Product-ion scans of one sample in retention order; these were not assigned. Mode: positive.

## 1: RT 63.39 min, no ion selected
610.70 : 500 / 760.00 : 500 / 760.50 : 500 / 764.00 : 500 / 817.75 : 500 / 818.20 : 500 / 830.70 : 999 / 831.05 : 500 / 831.24 : 999 / 832.60 : 500 / 855.70 : 500 / 858.50 : 500 / 859.10 : 500 / 881.40 : 500 / 936.80 : 500 / 939.40 : 500 / 949.90 : 500 / 981.80 : 500 / 1021.90 : 500 / 1054.20 : 500 / 1061.30 : 500 / 1062.00 : 500 / 1062.40 : 500 / 1063.00 : 500 / 1101.90 : 500 / 1103.90 : 999 / 1111.10 : 500 / 1146.20 : 500

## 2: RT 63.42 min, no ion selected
463.80 : 333 / 688.90 : 333 / 715.70 : 333 / 749.70 : 333 / 760.90 : 333 / 788.00 : 666 / 806.30 : 333 / 831.05 : 333 / 831.40 : 999 / 832.10 : 333 / 833.40 : 333 / 856.40 : 333 / 910.80 : 333 / 922.20 : 666 / 946.10 : 333 / 946.70 : 333 / 963.10 : 999 / 1035.50 : 333 / 1046.80 : 333 / 1061.20 : 333 / 1062.00 : 333 / 1062.60 : 333 / 1094.80 : 333 / 1097.20 : 333 / 1110.45 : 333 / 1134.80 : 333 / 1137.00 : 333 / 1148.00 : 666

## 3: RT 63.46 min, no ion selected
638.80 : 500 / 699.50 : 500 / 817.30 : 999 / 818.40 : 500 / 830.25 : 500 / 830.90 : 500 / 831.35 : 500 / 831.70 : 999 / 832.80 : 500 / 833.70 : 500 / 834.40 : 500 / 839.20 : 500 / 842.40 : 500 / 909.10 : 500 / 922.80 : 500 / 924.50 : 500 / 925.10 : 999 / 925.50 : 500 / 975.40 : 500 / 1001.30 : 500 / 1035.90 : 500 / 1044.70 : 500 / 1052.20 : 500 / 1061.40 : 500 / 1064.60 : 500 / 1091.80 : 500 / 1121.20 : 500 / 1159.50 : 500

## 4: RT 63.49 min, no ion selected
403.10 : 500 / 557.30 : 500 / 610.70 : 500 / 647.50 : 500 / 647.90 : 500 / 651.60 : 500 / 750.20 : 500 / 778.80 : 500 / 799.90 : 500 / 805.10 : 500 / 817.90 : 999 / 831.00 : 999 / 831.50 : 500 / 831.80 : 500 / 840.40 : 999 / 856.30 : 500 / 856.70 : 500 / 857.10 : 500 / 890.00 : 500 / 922.50 : 500 / 949.25 : 500 / 1009.20 : 500 / 1037.40 : 500 / 1039.90 : 500 / 1061.30 : 500 / 1062.80 : 500 / 1064.30 : 500 / 1064.90 : 500

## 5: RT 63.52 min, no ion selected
512.70 : 500 / 638.50 : 500 / 684.30 : 500 / 734.60 : 500 / 789.10 : 500 / 802.30 : 500 / 817.30 : 500 / 817.70 : 999 / 830.30 : 500 / 831.10 : 500 / 832.60 : 500 / 879.20 : 500 / 898.50 : 500 / 922.40 : 500 / 947.30 : 500 / 948.20 : 500 / 981.20 : 500 / 1051.90 : 500 / 1057.80 : 500 / 1061.00 : 500 / 1061.30 : 500 / 1063.70 : 500 / 1087.60 : 500 / 1089.20 : 500 / 1176.50 : 500 / 1187.70 : 500

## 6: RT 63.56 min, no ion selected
529.30 : 500 / 595.50 : 500 / 680.40 : 500 / 762.20 : 500 / 795.10 : 500 / 817.90 : 500 / 830.75 : 500 / 832.70 : 500 / 839.30 : 500 / 881.40 : 500 / 888.20 : 500 / 897.60 : 999 / 904.90 : 500 / 923.10 : 500 / 923.60 : 999 / 947.20 : 500 / 947.70 : 500 / 948.30 : 500 / 993.00 : 500 / 994.50 : 500 / 1036.30 : 500 / 1046.40 : 500 / 1060.70 : 500 / 1061.60 : 999 / 1061.90 : 500 / 1063.20 : 500

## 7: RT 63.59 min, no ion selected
734.70 : 999 / 818.10 : 999 / 818.55 : 999 / 820.50 : 999 / 830.50 : 999 / 830.70 : 999 / 831.10 : 999 / 857.10 : 999 / 857.30 : 999 / 887.20 : 999 / 923.90 : 999 / 945.80 : 999 / 949.40 : 999 / 981.70 : 999 / 989.10 : 999 / 1053.80 : 999 / 1061.20 : 999 / 1061.60 : 999 / 1061.80 : 999 / 1087.45 : 999 / 1100.50 : 999 / 1106.30 : 999

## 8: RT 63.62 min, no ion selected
608.10 : 500 / 624.30 : 500 / 668.10 : 500 / 706.30 : 500 / 809.50 : 500 / 812.70 : 500 / 830.50 : 500 / 831.00 : 999 / 831.60 : 500 / 834.00 : 500 / 838.40 : 500 / 852.30 : 999 / 864.40 : 500 / 884.20 : 500 / 884.80 : 500 / 905.00 : 500 / 906.30 : 500 / 923.50 : 500 / 926.00 : 500 / 946.87 : 999 / 947.20 : 500 / 947.40 : 999 / 1078.30 : 500 / 1085.50 : 500 / 1087.00 : 500 / 1088.80 : 500 / 1092.10 : 500 / 1112.60 : 500

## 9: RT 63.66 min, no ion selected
734.80 : 500 / 746.10 : 500 / 770.30 : 500 / 775.50 : 500 / 789.60 : 500 / 793.30 : 500 / 794.60 : 500 / 818.60 : 500 / 818.80 : 500 / 819.37 : 999 / 828.50 : 500 / 830.70 : 500 / 831.00 : 500 / 831.20 : 500 / 831.80 : 500 / 832.35 : 500 / 833.50 : 500 / 857.07 : 999 / 892.90 : 500 / 900.00 : 500 / 904.80 : 500 / 923.50 : 500 / 934.50 : 500 / 948.10 : 500 / 948.50 : 500 / 1015.40 : 500 / 1063.30 : 999 / 1095.50 : 999

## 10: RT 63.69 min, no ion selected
497.40 : 500 / 580.80 : 999 / 760.70 : 500 / 776.20 : 500 / 816.90 : 500 / 817.20 : 500 / 817.50 : 500 / 821.50 : 500 / 827.60 : 500 / 828.40 : 500 / 831.00 : 500 / 831.80 : 500 / 832.20 : 999 / 832.50 : 500 / 833.40 : 500 / 839.40 : 500 / 858.50 : 500 / 859.10 : 500 / 863.00 : 500 / 888.50 : 500 / 904.50 : 500 / 922.80 : 500 / 923.50 : 999 / 925.80 : 999 / 946.90 : 500 / 948.90 : 500 / 1023.50 : 999 / 1038.50 : 500

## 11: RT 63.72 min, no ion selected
550.80 : 500 / 738.70 : 999 / 748.60 : 500 / 761.90 : 500 / 788.30 : 500 / 802.20 : 500 / 805.10 : 500 / 805.60 : 500 / 817.10 : 500 / 817.50 : 500 / 831.70 : 500 / 833.10 : 500 / 839.80 : 500 / 878.50 : 500 / 908.20 : 500 / 922.30 : 500 / 923.00 : 500 / 923.23 : 999 / 947.10 : 999 / 948.50 : 500 / 1043.60 : 500 / 1061.20 : 500 / 1061.40 : 500 / 1063.50 : 500 / 1087.70 : 500 / 1109.40 : 500 / 1172.60 : 500

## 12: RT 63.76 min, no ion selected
483.20 : 500 / 611.50 : 500 / 651.90 : 500 / 674.90 : 500 / 709.10 : 500 / 734.30 : 500 / 749.40 : 500 / 760.87 : 999 / 801.30 : 500 / 806.50 : 500 / 811.70 : 500 / 817.60 : 500 / 817.80 : 500 / 830.60 : 500 / 852.00 : 500 / 859.20 : 500 / 886.50 : 500 / 895.70 : 500 / 897.10 : 500 / 899.60 : 500 / 947.30 : 500 / 948.20 : 500 / 948.70 : 999 / 1014.00 : 500 / 1035.60 : 500 / 1035.90 : 500 / 1042.90 : 500 / 1125.10 : 999

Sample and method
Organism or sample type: Mus musculus
MS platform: ABI Sciex 4000 QTrap
Study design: Lipidomics of fibroblasts defective in peroxisome division factors (DLP1, NME3, Pex11β) compared with controls. Mouse embryonic fibroblasts from Drp1- and Pex11β-knockout mice are compared with wild type. Phospholipid composition was measured by targeted LC-MS/MS.
Preparation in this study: Bligh and Dyer lipid extraction from 50 µg cell protein with PC and PE internal standards; reversed-phase C18 ( Acquity BEH) LC on ABI Sciex 4000 QTrap with neutral loss, precursor ion scan and MRM.
Sample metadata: material: cultured mouse embryonic fibroblasts; method: reversed phase, PC detection; chromatography: Reversed phase; Aquity BEH C18 (150 × 1.0 mm, 1.7 μm)
Data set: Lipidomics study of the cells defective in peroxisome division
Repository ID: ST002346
